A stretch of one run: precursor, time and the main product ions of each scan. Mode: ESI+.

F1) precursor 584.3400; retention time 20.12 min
197.194 13
200.969 22
203.006 30
208.935 17
220.799 24
223.055 13
259.176 13
265.186 18
275.173 19
282.228 20
318.873 24
357.919 20
378.971 14
388.897 34
397.461 19
408.185 26
420.257 16
425.330 25
430.440 21
432.118 17
437.878 41
477.085 38
491.843 60
504.092 100
522.057 14
566.154 56
567.059 24
570.063 14

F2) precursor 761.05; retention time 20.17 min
250.859 14
280.923 23
281.945 17
291.229 36
291.964 23
299.950 47
321.400 100
322.242 13
323.370 61
355.828 22
356.700 41
357.731 24
359.294 14
367.118 21
382.131 55
383.458 31
384.412 14
396.922 16
403.002 20
415.968 30
428.715 23
429.699 46
431.941 49
453.487 15
490.979 24
503.144 21
503.937 20
505.564 34

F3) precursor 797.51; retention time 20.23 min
302.831 7
475.931 6
578.364 6
682.339 10
683.328 16
696.519 5
725.616 9
726.277 100
727.194 76
733.374 4
753.359 35
754.331 14
779.613 4

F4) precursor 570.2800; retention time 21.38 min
169.998 4
179.151 4
208.954 8
226.748 7
243.093 10
268.833 6
300.251 8
305.964 5
310.149 7
335.781 4
344.874 7
347.183 6
361.955 4
372.864 5
375.333 4
381.665 5
395.849 14
399.013 13
400.056 7
415.099 13
416.238 9
416.941 12
459.232 4
460.443 7
477.063 100
478.109 46
533.959 5
552.764 9

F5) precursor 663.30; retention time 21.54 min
494.843 12
550.946 84
579.888 7
580.996 2
583.440 2
586.692 3
606.980 100
646.282 3

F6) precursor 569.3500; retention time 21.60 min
207.113 3
246.885 3
251.101 3
265.039 3
271.963 4
281.735 2
289.899 3
295.154 3
301.948 2
349.832 2
352.104 2
358.043 3
362.046 3
375.176 5
376.829 3
383.932 5
395.863 6
414.900 3
429.173 2
457.836 4
475.995 100
477.090 62
481.124 4
524.442 6
534.818 3
536.022 5
550.309 20
552.927 8

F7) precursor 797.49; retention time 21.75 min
519.176 100
520.258 9

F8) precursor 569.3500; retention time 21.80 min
172.208 5
220.011 3
234.124 12
241.228 7
259.034 4
266.144 3
271.068 3
276.705 8
283.292 3
298.113 3
341.189 3
380.897 4
382.136 4
383.120 5
395.219 10
414.181 5
416.886 3
435.389 2
476.042 100
477.025 21
489.223 6
550.311 7
552.062 5

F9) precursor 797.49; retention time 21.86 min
519.140 100
520.223 6

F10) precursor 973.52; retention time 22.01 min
404.968 8
476.724 6
492.082 7
492.989 12
549.665 6
558.997 10
559.794 12
575.177 17
615.149 11
627.949 6
758.175 15
775.149 6
782.844 4
784.192 5
803.218 6
815.289 7
816.110 6
817.476 18
861.191 14
867.406 6
868.212 4
881.254 100
882.321 73
895.288 4
930.435 8
945.544 12

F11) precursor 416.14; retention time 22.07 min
143.185 14
158.913 25
161.040 13
174.987 45
184.127 14
187.971 14
195.953 18
198.145 17
199.039 19
200.938 24
209.119 28
211.212 37
223.931 34
225.789 15
235.157 41
239.874 27
252.081 15
255.034 25
261.809 15
278.963 17
281.223 37
307.970 40
309.033 17
320.807 20
323.250 14
323.975 100
336.260 24
401.182 39

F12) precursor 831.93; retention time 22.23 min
266.832 6
284.799 29
291.935 6
306.738 15
307.779 14
311.110 3
354.854 100
366.415 5
382.857 4
414.861 5
428.842 4
503.002 2
576.604 12
606.121 6
643.139 5
784.925 3
795.753 7
815.218 23

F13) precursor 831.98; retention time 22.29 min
266.783 5
284.826 4
294.789 10
307.672 15
321.092 11
321.693 25
325.309 6
342.304 4
344.146 7
354.089 7
354.770 100
378.025 3
381.230 12
428.776 23
503.253 3
576.183 2

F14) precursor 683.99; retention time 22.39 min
260.150 1
294.914 1
296.916 3
297.859 2
307.673 6
340.955 2
354.745 9
356.998 2
358.397 15
363.941 2
365.153 3
380.144 4
381.318 59
382.117 2
388.940 1
392.299 1
428.739 100
444.707 2
488.290 1
612.910 1

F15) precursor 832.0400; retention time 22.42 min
251.165 14
268.981 7
292.177 10
307.735 17
318.067 2
320.797 20
328.771 11
340.742 5
354.752 100
414.931 8
441.314 2
484.692 1
729.061 2
733.067 4
815.219 4

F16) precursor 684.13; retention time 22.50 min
206.876 1
261.329 2
267.161 1
268.896 1
297.811 2
307.774 4
309.345 1
312.886 2
325.215 3
354.702 12
358.344 22
364.714 4
381.385 54
382.701 3
428.760 100
598.994 2

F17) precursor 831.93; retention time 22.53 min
266.968 26
281.220 6
284.964 3
291.827 19
298.125 20
304.009 6
321.066 36
354.708 100
357.740 7
364.991 2
367.237 15
381.426 17
393.227 6
414.878 8
428.920 22
502.699 23
724.659 3
830.358 9

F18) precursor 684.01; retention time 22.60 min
294.791 2
297.979 2
307.351 8
321.215 5
324.930 4
354.714 17
358.239 15
363.726 3
365.366 7
381.224 49
382.378 4
392.366 1
428.748 100
506.294 6

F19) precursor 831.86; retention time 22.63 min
268.999 5
280.927 11
281.919 3
289.792 6
297.955 9
325.143 10
341.808 10
354.818 100
358.225 4
365.886 2
371.810 8
380.777 13
415.054 4
418.000 4
427.789 11
428.674 11
441.004 2
488.721 4
502.699 11
510.281 3
576.160 3
704.934 4
809.938 5

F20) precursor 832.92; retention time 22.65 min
266.999 5
270.778 4
280.709 9
290.001 2
292.130 2
293.193 1
296.242 5
299.840 1
307.758 30
320.733 9
322.026 6
324.129 1
325.136 12
354.857 100
355.766 29
364.956 4
367.303 18
380.899 12
393.471 1
414.729 10
428.697 24
429.837 13
440.541 6
451.906 2
502.661 11
503.296 3
618.678 4
716.394 3

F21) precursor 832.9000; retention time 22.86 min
248.964 2
250.878 6
267.001 10
267.896 3
268.714 3
281.023 4
290.086 9
291.837 11
298.187 15
305.786 2
308.728 7
322.343 13
354.098 3
354.760 100
355.831 24
365.174 2
367.252 5
381.186 17
395.203 12
397.878 3
415.076 4
429.806 5
502.713 27
503.473 2
576.505 3
577.746 2
706.519 5
744.295 4

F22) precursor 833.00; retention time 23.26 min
266.829 12
268.055 9
268.915 6
281.024 13
289.824 11
291.845 23
297.949 3
298.709 9
307.683 50
308.829 5
318.210 5
324.949 5
354.751 100
355.818 28
358.132 4
379.760 7
381.319 18
414.752 13
428.944 5
429.848 4
502.337 12
503.826 3
727.422 3
761.439 3
773.196 12
774.268 29
815.041 11
831.269 3

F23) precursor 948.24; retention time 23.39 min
543.125 9
557.493 2
558.708 2
560.239 14
564.926 5
565.823 5
603.844 3
604.915 3
610.067 3
624.147 6
625.029 2
635.696 2
645.612 6
651.061 2
667.878 82
668.977 33
670.179 9
705.017 2
821.069 100
822.158 98
874.726 4
876.181 4
888.210 4
889.362 2
902.960 5

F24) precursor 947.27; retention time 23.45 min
543.068 6
559.424 8
560.548 5
564.776 4
565.429 2
577.030 3
602.268 1
604.375 1
614.363 3
623.962 9
624.861 7
646.016 2
650.886 4
666.691 2
667.902 59
668.949 18
753.842 2
778.920 7
820.301 8
821.076 100
875.230 9
926.448 3

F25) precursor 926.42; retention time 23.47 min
515.963 15
542.963 6
544.276 2
560.073 8
560.834 6
571.475 4
573.314 2
576.161 2
588.050 6
594.481 4
596.346 10
602.216 13
603.082 57
627.017 5
629.163 29
630.055 12
645.927 30
646.941 100
647.903 59
795.411 3
821.025 10
821.775 7
838.389 15
881.065 47
881.892 36
898.050 6
907.117 5
907.845 3

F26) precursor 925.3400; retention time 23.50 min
354.789 4
516.424 3
528.833 8
554.945 6
559.986 6
583.921 2
586.717 3
595.031 7
602.052 75
603.169 28
627.668 23
629.137 18
645.972 100
646.953 37
782.481 3
794.001 12
838.086 38
880.464 16
881.173 40
892.223 6
905.710 6
906.722 9
907.542 3

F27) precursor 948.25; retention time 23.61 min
543.405 15
560.708 11
564.443 6
581.146 4
591.069 7
623.947 5
634.821 7
650.091 5
650.904 6
667.793 37
668.849 44
669.788 14
821.101 100
822.044 60
843.133 7
862.399 4
888.326 4
903.147 3
904.359 6
948.252 12

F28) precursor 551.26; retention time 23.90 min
185.182 4
203.064 6
226.199 5
232.877 7
248.009 4
253.019 16
255.076 9
257.267 8
260.932 6
279.995 5
287.031 6
319.978 4
321.247 6
335.975 7
340.810 4
343.017 6
392.476 5
396.952 6
399.307 8
400.977 11
428.180 5
442.854 5
458.049 100
459.005 49
494.400 5
518.088 5
535.049 15
536.459 5

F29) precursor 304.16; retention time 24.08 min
91.111 12
212.056 100

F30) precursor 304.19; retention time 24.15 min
90.998 21
212.074 100

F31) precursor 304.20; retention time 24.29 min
90.995 24
212.080 100
291.108 4
300.793 2

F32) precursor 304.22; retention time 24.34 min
90.708 5
212.042 100

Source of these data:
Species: Microcystis aeruginosa
Instrument: LCQ Classic
Project: Microcystis aeruginosa
Keywords: proteomics
Accession: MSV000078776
